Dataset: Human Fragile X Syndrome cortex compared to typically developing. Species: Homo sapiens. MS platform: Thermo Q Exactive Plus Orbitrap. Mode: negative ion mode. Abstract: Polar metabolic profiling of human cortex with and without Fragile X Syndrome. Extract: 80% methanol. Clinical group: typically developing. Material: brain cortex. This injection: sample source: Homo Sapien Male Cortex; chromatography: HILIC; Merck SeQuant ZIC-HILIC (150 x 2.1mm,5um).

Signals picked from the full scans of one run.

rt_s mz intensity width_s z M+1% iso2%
510 201.059 1.0e5 21 - - -
510 381.074 9.5e4 13 - - -
510 337.078 8.0e4 7 - - -
510 624.066 7.5e4 12 - - -
510 135.044 6.3e4 9 - - -
510 312.937 6.2e4 26 - - -
510 81.952 5.9e4 18 - - -
510 220.147 5.7e4 4 - - -
510 251.018 5.6e4 16 - - -
510 365.036 5.0e4 10 - - -
510 396.019 4.8e4 16 - - -
510 374.053 3.9e4 9 - - -
510 253.057 3.5e4 10 - - -
510 499.052 1.9e5 11 - - -
511 124.002 3.2e5 9 - - -
511 278.999 1.9e5 14 - - -
511 74.992 9.0e4 13 - - -
511 201.020 8.9e4 14 - - -
511 521.034 8.7e4 14 1 11 -
511 189.003 7.4e4 13 - - -
511 411.984 7.3e4 8 - - -
511 374.038 6.9e4 9 - - -
511 145.004 5.8e4 7 - - -
511 93.972 5.7e4 14 - - -
511 749.082 5.5e4 7 - - -
511 225.904 4.9e4 14 - - -
511 112.985 4.9e4 11 - - -
511 367.052 4.9e4 10 - - -
511 278.002 4.7e4 17 - - -
511 501.047 4.0e4 11 - - -
512 273.042 4.7e4 14 - - -
513 124.002 2.3e5 6 - - -
513 126.010 2.1e5 18 - - -
513 101.060 1.2e5 198 - - -
513 88.011 7.8e4 16 - - -
513 123.961 6.8e4 10 - - -
513 124.016 5.3e4 11 - - -
513 341.109 3.7e4 30 - - -
513 395.029 3.7e4 14 - - -
513 345.063 4.6e4 17 - - -
